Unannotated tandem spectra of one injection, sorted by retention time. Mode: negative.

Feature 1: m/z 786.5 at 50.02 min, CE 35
mzs = np.array([700.4, 699.4, 437.3, 420.3, 419.4, 417.4, 415.2, 283.4, 281.3, 279.3])
intensities = np.array([64, 100, 3, 5, 16, 7, 4, 5, 5, 3])

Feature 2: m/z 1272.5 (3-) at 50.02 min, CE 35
mzs = np.array([1250.6, 1249.7, 1245.7, 1240.2, 1239.2, 1235.8, 1235.0, 1228.4, 1227.7, 1171.5])
intensities = np.array([62, 100, 46, 21, 99, 25, 36, 19, 21, 27])

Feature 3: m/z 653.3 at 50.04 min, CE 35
mzs = np.array([635.4, 553.3, 491.4, 473.3, 335.4, 329.4, 311.3, 307.3, 293.3, 221.1])
intensities = np.array([100, 18, 66, 62, 7, 65, 52, 6, 80, 21])

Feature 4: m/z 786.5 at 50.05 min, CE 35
mzs = np.array([699.4, 437.3, 419.3, 417.3, 415.3, 283.3, 281.4])
intensities = np.array([100, 2, 13, 8, 3, 7, 4])

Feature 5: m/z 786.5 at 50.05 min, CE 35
mzs = np.array([700.5, 699.6, 698.9, 437.5, 420.4, 419.3, 417.3, 416.5, 283.3, 281.4])
intensities = np.array([90, 100, 6, 4, 9, 18, 10, 4, 7, 5])

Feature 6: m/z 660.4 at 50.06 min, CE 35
mzs = np.array([624.3, 580.5])
intensities = np.array([29, 100])

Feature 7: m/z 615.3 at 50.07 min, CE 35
mzs = np.array([555.4, 554.4, 484.3, 483.2])
intensities = np.array([94, 100, 7, 6])

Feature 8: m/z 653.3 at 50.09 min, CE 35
mzs = np.array([635.4, 553.3, 491.3, 473.3, 335.5, 329.3, 311.4, 307.4, 293.3, 221.2])
intensities = np.array([100, 33, 77, 77, 10, 60, 45, 5, 66, 23])

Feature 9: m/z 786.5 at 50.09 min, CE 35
mzs = np.array([699.4, 437.3, 435.4, 419.2, 417.3, 415.3, 283.4, 281.2, 279.2])
intensities = np.array([100, 4, 3, 12, 8, 3, 4, 4, 2])

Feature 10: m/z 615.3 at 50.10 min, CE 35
mzs = np.array([569.5, 555.4, 554.4, 484.2, 483.3])
intensities = np.array([2, 100, 78, 6, 4])

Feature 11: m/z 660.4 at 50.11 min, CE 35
mzs = np.array([624.3, 580.5])
intensities = np.array([35, 100])

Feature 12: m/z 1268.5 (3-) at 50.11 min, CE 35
mzs = np.array([1684.8, 1287.4, 1250.3, 1238.5, 1234.9, 1232.5, 1228.7, 1201.5, 1186.0, 813.6])
intensities = np.array([39, 41, 100, 46, 46, 42, 56, 73, 53, 53])

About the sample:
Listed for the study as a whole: food metagenome, blank sample
Mass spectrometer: LTQ-FT (Thermo Fisher Scientific)
Run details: food: Bread; organism: food metagenome
Title: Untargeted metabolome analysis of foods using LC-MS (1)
